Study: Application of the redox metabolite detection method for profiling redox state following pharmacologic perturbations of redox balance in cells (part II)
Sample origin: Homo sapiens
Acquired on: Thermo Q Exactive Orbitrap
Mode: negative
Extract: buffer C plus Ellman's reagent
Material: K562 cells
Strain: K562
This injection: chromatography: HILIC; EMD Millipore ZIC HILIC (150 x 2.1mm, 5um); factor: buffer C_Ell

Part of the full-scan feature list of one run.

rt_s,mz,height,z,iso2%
154,171.012,3.5e5,-,-
154,178.999,1.8e5,-,-
154,235.170,1.5e5,-,-
154,182.082,1.4e5,-,-
154,135.045,1.3e5,-,-
154,340.204,9.4e4,-,-
154,173.082,7.0e4,-,-
154,137.036,6.8e4,-,-
154,162.993,6.7e4,-,-
154,435.034,6.0e4,-,-
156,206.082,2.9e5,-,-
156,179.000,2.4e5,-,-
156,149.994,1.5e5,-,-
156,74.991,1.3e5,-,-
156,114.934,1.1e5,-,-
156,227.140,9.2e4,-,-
156,225.077,8.5e4,-,-
156,292.192,6.5e4,-,-
156,242.013,6.4e4,-,-
156,84.009,6.4e4,-,-
156,92.022,6.3e4,-,-
156,206.047,6.1e4,-,-
156,249.150,6.0e4,-,-
158,513.155,4.6e5,-,-
158,131.071,3.7e5,-,-
158,165.056,2.5e5,-,-
158,549.951,1.7e5,-,-
158,381.982,1.7e5,-,-
158,135.002,1.0e5,-,-
158,242.176,9.7e4,-,-
158,453.099,8.4e4,-,-
158,744.557,8.3e4,-,-
158,389.987,8.0e4,-,-
158,438.038,7.7e4,-,-
158,153.979,6.7e4,-,-
160,115.040,6.2e5,-,-
160,74.025,2.8e5,-,-
160,178.984,2.6e5,-,-
160,188.939,1.4e5,-,-
161,514.159,1.0e5,-,-
162,296.083,3.7e5,1,-
162,83.014,2.0e5,-,-
162,214.049,1.3e5,-,-
162,218.985,1.1e5,-,-
162,205.108,9.9e4,-,-
162,213.186,8.6e4,-,-
162,444.055,7.0e4,-,-
162,393.042,6.7e4,1,-
162,145.051,6.5e4,-,-
162,254.041,6.0e4,-,-
165,150.002,2.5e5,-,-
165,181.991,2.0e5,-,-
165,241.120,1.1e5,-,-
165,373.055,1.0e5,1,-
165,219.969,9.7e4,-,-
165,520.072,9.6e4,-,-
165,221.946,8.1e4,-,-
165,126.905,6.8e4,-,-
165,98.025,6.6e4,-,-
165,223.073,6.3e4,-,-
165,184.961,6.0e4,-,-
167,126.012,9.2e5,1,31
167,158.082,6.1e5,1,-
167,149.994,1.6e5,-,-
167,318.065,1.2e5,1,-
167,380.065,1.0e5,-,-
167,224.986,9.1e4,-,-
167,102.056,8.8e4,-,-
167,159.066,7.3e4,-,-
167,429.023,7.1e4,1,-
167,452.969,6.3e4,-,-
167,742.956,6.2e4,-,-
169,220.065,4.6e5,-,-
169,179.000,2.4e5,-,-
169,306.965,1.6e5,-,-
169,149.000,1.5e5,-,-
169,170.009,1.3e5,-,-
169,242.013,1.2e5,-,-
169,166.985,7.3e4,-,-
169,144.030,7.0e4,-,-
171,223.985,8.3e5,-,-
171,161.989,7.9e5,-,-
171,448.966,5.5e5,-,-
171,136.994,4.2e5,-,-
171,407.002,1.9e5,1,-
171,250.145,1.3e5,-,-
171,348.978,9.4e4,-,-
171,152.036,7.8e4,-,-
171,370.973,7.1e4,-,-
171,141.092,6.8e4,-,-
171,139.023,6.7e4,-,-
171,492.877,6.0e4,-,-
173,150.990,1.0e6,-,-
173,468.954,8.9e5,1,-
173,122.995,3.4e5,-,-
173,209.046,2.0e5,-,-
173,133.994,1.7e5,-,-
173,194.049,1.3e5,-,-
173,294.179,9.8e4,-,-
173,192.013,7.7e4,-,-
173,253.145,7.5e4,-,-
173,247.119,6.5e4,-,-
173,508.946,6.0e4,-,-
175,188.093,4.9e5,-,-
175,188.986,4.3e5,-,-
175,178.984,2.8e5,-,-
175,156.067,2.1e5,-,-
175,200.033,1.8e5,-,-
175,262.975,1.7e5,-,-
175,127.077,9.0e4,-,-
175,362.900,8.3e4,-,-
175,206.047,8.2e4,-,-
175,157.051,7.8e4,-,-
175,159.103,7.6e4,-,-
175,240.025,7.3e4,-,-
175,91.055,7.0e4,-,-
177,324.949,1.0e5,-,-
178,190.054,1.1e6,1,-
178,101.061,9.4e5,-,-
178,134.061,4.7e5,-,-
178,224.978,4.6e5,-,-
178,179.992,2.3e5,-,-
178,284.957,2.0e5,1,-
178,397.948,1.7e5,1,21
178,133.087,1.2e5,-,-
178,424.023,1.2e5,1,-
178,470.948,9.2e4,-,-
178,172.041,7.6e4,-,-
178,105.022,6.0e4,-,-
179,465.073,1.4e5,1,-
180,125.036,2.8e5,-,-
180,423.124,1.6e5,1,-
180,121.983,1.3e5,-,-
180,239.060,1.1e5,-,-
180,144.046,9.8e4,-,-
180,113.036,7.7e4,-,-
180,481.068,7.6e4,-,-
182,122.003,5.6e5,-,-
182,195.004,3.5e5,-,-
182,328.152,3.3e5,1,-
182,175.025,2.5e5,-,-
182,188.035,2.5e5,-,-
182,255.051,9.8e4,-,-
182,201.113,9.5e4,-,-
182,434.071,9.0e4,-,-
182,273.092,8.3e4,1,-
182,78.011,7.9e4,-,-
182,517.979,7.0e4,-,-
182,228.932,6.9e4,-,-
182,357.062,6.7e4,-,-
182,111.020,6.7e4,-,-
182,214.072,6.5e4,-,-
184,165.078,1.6e5,-,-
184,143.916,1.3e5,-,-
184,275.104,1.1e5,-,-
184,165.992,1.0e5,-,-
184,245.093,9.0e4,-,-
184,123.999,8.2e4,-,-
184,161.046,7.5e4,-,-
184,371.017,7.2e4,-,-
184,168.050,6.8e4,-,-
185,366.970,3.2e5,-,-
186,130.931,2.1e5,-,-
186,122.968,1.9e5,-,-
186,415.008,1.8e5,1,-
186,132.930,1.1e5,-,-
186,218.985,1.0e5,-,-
186,310.997,6.7e4,-,-
186,155.000,6.4e4,-,-
188,117.056,7.3e5,-,-
188,179.989,3.2e5,-,-
188,80.965,2.8e5,-,-
188,105.936,1.5e5,-,-
188,123.902,8.9e4,-,-
188,621.005,8.7e4,-,-
188,687.205,8.5e4,-,-
188,391.005,8.3e4,-,-
188,533.974,8.1e4,-,-
189,415.024,2.0e5,-,-
189,490.882,1.3e5,-,-
189,480.996,7.0e4,-,-
189,365.082,6.0e4,-,-
190,91.022,9.5e5,-,-
190,375.032,9.3e5,1,4
190,342.599,2.8e5,-,-
190,165.997,1.6e5,-,-
190,71.014,1.1e5,-,-
190,107.934,1.1e5,-,-
190,167.058,1.0e5,-,-
190,324.904,8.7e4,-,-
190,88.264,6.6e4,-,-
190,804.581,6.1e4,-,-
192,599.021,2.4e5,1,-
193,381.970,9.2e5,-,-
193,260.923,5.5e5,-,-
193,189.068,2.8e5,-,-
193,729.091,2.7e5,1,-
193,127.030,2.5e5,-,-
193,171.988,2.3e5,-,-
193,122.007,2.0e5,-,-
193,378.989,1.9e5,1,-
193,194.906,1.1e5,-,-
193,752.169,8.4e4,-,-
193,564.138,7.5e4,1,-
193,521.992,7.2e4,-,-
193,155.108,7.0e4,-,-
194,480.891,2.3e5,1,-
194,492.876,6.1e4,-,-
195,176.039,1.1e6,1,-
195,151.964,6.2e5,-,-
195,685.205,5.3e5,-,-
195,168.966,2.5e5,-,-
195,558.836,2.2e5,1,36
195,179.000,2.2e5,-,-
195,379.007,1.9e5,-,-
195,288.109,1.5e5,1,-
195,639.198,1.3e5,1,-
195,343.095,1.1e5,-,-
195,379.144,1.0e5,-,-
195,101.024,1.0e5,-,-
195,320.913,9.6e4,-,-
195,319.598,8.9e4,-,-
195,198.990,8.5e4,-,-
195,158.127,7.8e4,-,-
195,78.011,7.3e4,-,-
195,181.051,7.3e4,-,-
195,137.024,6.6e4,-,-
195,142.051,6.6e4,-,-
197,216.933,2.8e5,-,-
197,290.979,1.6e5,1,-
197,105.021,7.1e4,-,-
197,383.966,6.7e4,-,-
197,364.113,6.3e4,-,-
199,81.046,7.8e5,-,-
199,152.971,7.4e5,-,-
199,144.067,2.4e5,-,-
199,211.061,2.2e5,-,-
199,323.908,2.1e5,-,-
199,686.208,2.1e5,-,-
199,242.013,1.9e5,-,-
199,275.988,1.5e5,-,-
199,133.058,1.5e5,-,-
199,382.974,1.3e5,-,-
199,99.009,1.1e5,-,-
199,130.087,8.8e4,-,-
199,277.119,7.2e4,-,-
199,122.025,6.6e4,-,-
200,575.093,1.2e5,1,-
200,414.920,7.7e4,-,-
201,396.999,4.7e5,1,-
201,204.981,4.5e5,-,-
201,392.986,4.3e5,1,15
201,128.035,3.6e5,-,-
201,134.895,3.1e5,-,-
201,363.109,2.4e5,-,-
201,462.900,2.1e5,1,-
201,85.030,1.5e5,-,-
201,177.997,1.5e5,-,-
201,264.161,1.2e5,-,-
201,257.030,1.1e5,-,-
201,171.066,1.1e5,-,-
201,465.900,1.1e5,-,-
201,373.085,1.1e5,-,-
201,121.999,1.0e5,-,-
201,273.125,9.8e4,-,-
201,493.998,9.0e4,-,-
201,301.996,8.2e4,-,-
201,370.930,7.2e4,-,-
202,694.894,7.2e4,-,-
202,309.118,6.3e4,-,-
203,150.986,3.1e5,-,-
203,226.018,2.6e5,-,-
203,309.108,2.3e5,1,-
203,133.042,1.9e5,-,-
203,177.092,1.4e5,-,-
203,399.956,1.4e5,-,-
203,191.020,1.3e5,-,-
203,276.980,1.1e5,-,-
203,262.018,8.8e4,-,-
203,277.145,6.0e4,-,-
205,270.008,1.5e5,-,-
206,351.103,1.0e6,1,7
206,170.010,8.0e5,-,-
206,167.989,2.5e5,-,-
206,267.124,2.3e5,-,-
206,309.958,1.4e5,-,-
206,186.965,7.6e4,-,-
206,529.859,6.0e4,-,-
207,672.911,1.0e5,-,-
208,124.991,1.0e6,-,-
208,398.952,8.6e5,-,-
208,229.135,5.8e5,-,-
208,400.949,4.0e5,-,-
208,267.091,4.0e5,-,-
208,552.936,3.7e5,-,-
208,145.051,3.5e5,-,-
208,279.233,2.5e5,-,-
208,117.019,2.3e5,-,-
208,367.981,1.1e5,-,-
208,322.980,8.6e4,-,-
208,320.102,6.6e4,-,-
210,200.966,4.1e5,-,-
210,152.982,3.7e5,-,-
210,404.930,2.9e5,1,-
210,118.005,2.7e5,-,-
210,169.014,2.3e5,-,-
210,137.036,1.7e5,-,-
210,155.988,1.6e5,-,-
210,336.328,1.6e5,-,-
210,427.029,1.4e5,-,-
210,404.165,1.2e5,-,-
210,258.977,9.3e4,-,-
210,413.959,9.0e4,-,-
212,448.919,1.0e6,1,21
212,153.987,4.6e5,-,-
212,340.963,9.3e4,-,-
213,464.893,7.4e4,-,-
214,255.089,7.1e5,1,-
214,527.864,7.1e5,-,-
214,108.975,5.5e5,-,-
214,92.014,5.3e5,-,-
214,412.956,5.1e5,-,-
214,898.851,3.4e5,-,-
214,427.971,2.9e5,-,-
214,308.959,2.8e5,-,-
214,307.961,2.2e5,-,-
214,281.089,2.1e5,-,-
214,263.954,2.0e5,-,-
214,658.087,1.3e5,-,-
216,150.056,6.8e5,-,-
216,109.987,3.7e5,-,-
216,431.932,3.7e5,-,-
216,229.130,3.0e5,-,-
216,426.838,3.0e5,-,-
216,426.994,2.5e5,-,-
216,297.047,2.3e5,-,-
216,295.964,2.1e5,-,-
216,524.867,1.6e5,-,-
216,638.028,1.5e5,-,-
216,235.170,1.4e5,-,-
216,231.955,1.3e5,-,-
218,340.954,9.6e5,1,-
218,152.996,7.2e5,-,-
218,109.983,6.0e5,-,-
218,229.950,3.2e5,-,-
218,82.984,2.3e5,-,-
218,79.019,2.1e5,-,-
218,312.172,2.0e5,-,-
218,258.978,2.0e5,-,-
218,116.964,1.6e5,-,-
219,528.859,3.8e5,-,-
220,92.014,9.8e5,-,-
220,342.097,8.2e5,-,-
220,155.963,7.8e5,-,-
220,106.736,6.9e5,-,-
220,141.955,6.8e5,-,-
220,92.998,3.5e5,-,-
220,190.970,3.5e5,-,-
220,427.168,2.7e5,-,-
220,459.326,2.1e5,-,-
220,84.975,2.1e5,-,-
223,153.007,8.0e5,-,-
223,113.960,7.3e5,-,-
223,291.949,5.7e5,-,-
223,426.890,4.9e5,-,-
223,120.009,3.8e5,-,-
223,127.968,3.4e5,-,-
223,111.986,3.3e5,-,-
223,336.328,2.1e5,-,-
223,291.097,2.0e5,-,-
223,296.956,1.2e5,-,-
225,184.953,9.7e5,-,-
225,430.941,8.0e5,-,-
225,302.967,7.1e5,-,-
225,152.984,6.7e5,-,-
225,166.051,5.2e5,-,-
225,293.953,4.3e5,-,-
225,335.947,3.6e5,-,-
225,140.971,3.6e5,-,-
225,428.903,3.1e5,-,-
225,366.971,2.4e5,-,-
225,427.040,2.0e5,-,-
227,139.964,1.0e6,-,-
227,844.898,9.5e5,-,-
227,108.995,7.6e5,-,-
227,290.957,7.5e5,-,-
227,125.998,5.0e5,-,-
227,136.994,4.7e5,-,-
227,334.095,3.1e5,-,-
229,138.968,1.0e6,-,-
229,333.092,7.9e5,-,-
229,277.995,7.2e5,-,-
229,95.014,6.6e5,-,-
229,395.053,4.1e5,-,-
229,496.886,2.6e5,-,-
231,109.983,1.0e6,-,-
231,257.952,4.6e5,-,-
231,384.944,4.3e5,-,-
233,105.022,9.6e5,-,-
233,154.995,8.2e5,-,-
